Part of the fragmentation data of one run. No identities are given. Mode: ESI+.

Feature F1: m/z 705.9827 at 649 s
+++ (>50%): 133.086; 166.090; 177.112 | ++ (15-50%): 144.076; 188.103; 210.119; 221.134; 232.124; 265.168; 314.240; 333.186; 371.234; 377.215; 378.211; 385.366; 413.279; 421.234; 587.405

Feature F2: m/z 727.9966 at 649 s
+++ (>50%): 133.088; 144.077; 166.090; 177.114

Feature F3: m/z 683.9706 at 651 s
+++ (>50%): 133.086; 166.090; 177.113 | ++ (15-50%): 144.078; 188.104; 221.143; 254.140; 377.214; 378.222; 419.222; 421.233; 471.331; 611.334; 658.367

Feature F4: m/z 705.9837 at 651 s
+++ (>50%): 133.088; 144.077; 166.088; 177.111 | ++ (15-50%): 221.137; 333.183; 377.210; 421.245; 701.383

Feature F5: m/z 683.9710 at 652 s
+++ (>50%): 133.087; 144.077; 166.091; 177.113; 221.137 | ++ (15-50%): 102.068; 146.096; 188.105; 232.128; 333.184; 375.207; 377.215; 419.222; 421.242; 458.317; 571.438; 613.323

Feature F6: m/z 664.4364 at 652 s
+++ (>50%): 664.437 | + (<15%): 133.085; 144.076; 166.091; 177.113; 188.106; 377.216; 487.345; 529.368

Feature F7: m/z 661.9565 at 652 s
+++ (>50%): 133.087; 144.077; 166.092; 177.112; 188.103; 210.116 | ++ (15-50%): 134.087; 199.124; 221.136; 309.274; 311.291; 333.186; 377.214; 421.241; 525.285; 557.407; 657.365; 659.434

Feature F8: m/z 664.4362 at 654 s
+++ (>50%): 664.436 | + (<15%): 133.085; 144.076; 166.090; 177.112; 188.104; 221.138; 312.292; 333.192; 334.192; 375.203; 377.211; 378.211; 421.242; 455.340; 463.254; 513.373; 657.373

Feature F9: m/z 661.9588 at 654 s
+++ (>50%): 133.086; 144.076; 177.113; 188.102; 659.459 | ++ (15-50%): 102.069; 161.117; 166.091; 178.113; 221.140; 287.147; 309.189; 333.185; 377.214; 419.219; 421.238; 558.442; 613.344

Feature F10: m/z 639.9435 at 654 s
+++ (>50%): 133.087; 144.077; 166.089; 177.111 | ++ (15-50%): 175.095; 188.100; 210.119; 221.138; 311.291; 377.209; 419.228; 527.394; 613.333

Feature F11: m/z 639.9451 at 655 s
+++ (>50%): 133.088; 144.077; 177.112 | ++ (15-50%): 102.068; 166.091; 188.103; 210.115; 221.139; 232.129; 254.144; 265.162; 283.266; 289.166; 331.167; 333.185; 377.214; 421.244; 613.343

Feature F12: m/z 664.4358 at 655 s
+++ (>50%): 664.434 | + (<15%): 133.087; 144.075; 166.089; 177.111; 309.278

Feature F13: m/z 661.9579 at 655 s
+++ (>50%): 133.086; 144.075; 221.142; 311.293; 659.472 | ++ (15-50%): 421.241

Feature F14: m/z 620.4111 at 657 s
+++ (>50%): 620.411 | + (<15%): 133.086; 144.077; 166.090; 177.111; 188.098; 232.133; 333.187; 375.201; 377.216; 471.325; 485.362; 499.363; 613.348; 617.450

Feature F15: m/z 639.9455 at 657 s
+++ (>50%): 133.087; 144.078; 177.111 | ++ (15-50%): 166.090; 188.101; 221.136; 283.263; 311.294; 377.207; 463.245; 499.353

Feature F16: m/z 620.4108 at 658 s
+++ (>50%): 620.411 | + (<15%): 133.086; 144.077; 166.091; 177.114; 188.101; 210.116; 221.141; 333.186; 375.201; 377.216; 419.227; 421.236; 613.349

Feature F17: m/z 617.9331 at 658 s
+++ (>50%): 133.087; 144.078; 166.089; 177.114 | ++ (15-50%): 117.092; 124.079; 155.100; 178.113; 188.103; 221.139; 309.194; 375.193; 377.214; 419.227; 421.237; 551.292; 613.346; 615.440

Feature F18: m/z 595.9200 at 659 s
+++ (>50%): 133.087; 144.076; 166.089; 177.112; 188.105 | ++ (15-50%): 221.138; 265.166; 333.188; 377.213; 419.228; 421.239

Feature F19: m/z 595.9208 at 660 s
+++ (>50%): 133.087 | ++ (15-50%): 144.079; 166.089; 177.112; 188.102; 333.190; 377.213; 481.262 | + (<15%): 124.082; 210.117; 221.139; 289.170; 331.171; 375.203; 421.243; 557.392

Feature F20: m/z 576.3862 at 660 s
+++ (>50%): 576.385 | + (<15%): 102.067; 133.086; 144.076; 166.090; 177.113; 215.130; 333.186; 377.213; 421.245; 569.330

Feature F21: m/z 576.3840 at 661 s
+++ (>50%): 576.383 | + (<15%): 133.086; 166.090; 177.111; 188.101; 221.143; 377.212; 421.240; 515.358; 569.316; 570.308; 571.412

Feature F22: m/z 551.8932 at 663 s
+++ (>50%): 133.088; 144.077; 177.113; 377.220 | ++ (15-50%): 124.079; 166.089; 178.116; 188.103; 221.137; 333.193; 375.201; 421.242; 455.325; 499.351; 525.296

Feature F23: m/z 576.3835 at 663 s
+++ (>50%): 576.385 | + (<15%): 133.087; 144.079; 377.213

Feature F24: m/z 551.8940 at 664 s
+++ (>50%): 133.088; 144.077; 166.090; 177.111; 377.212 | ++ (15-50%): 188.106; 199.090; 221.140; 289.164; 333.187; 421.241; 427.307; 526.294

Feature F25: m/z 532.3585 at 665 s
+++ (>50%): 532.357 | + (<15%): 133.086; 144.076; 177.111; 221.145; 333.183; 377.215; 463.262

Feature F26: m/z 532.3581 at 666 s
+++ (>50%): 532.357 | + (<15%): 133.088; 144.076; 177.112; 188.104; 333.189; 377.216; 421.244; 481.262; 525.277

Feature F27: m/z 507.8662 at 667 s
+++ (>50%): 133.087; 166.089; 177.111; 377.209 | ++ (15-50%): 144.077; 210.115; 481.257

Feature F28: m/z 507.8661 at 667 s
+++ (>50%): 133.086; 144.077; 333.186 | ++ (15-50%): 166.088; 177.113; 221.138; 377.213; 481.255

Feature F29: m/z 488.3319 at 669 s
+++ (>50%): 488.329 | + (<15%): 133.085; 144.077; 177.114

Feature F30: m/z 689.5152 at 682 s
+++ (>50%): 689.513

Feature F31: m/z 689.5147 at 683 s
+++ (>50%): 689.514

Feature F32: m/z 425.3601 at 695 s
+++ (>50%): 425.360 | + (<15%): 424.482; 425.490

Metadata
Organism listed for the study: Homo sapiens
Mass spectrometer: maXis
Preparation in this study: Dust extracts analysed by reversed-phase LC on a Bruker maXis QTOF, positive mode data-dependent MS/MS, m/z 50-2000, 16 min gradient.
Health: no asthma
Material: child mattress dust
Data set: Mattress Dust
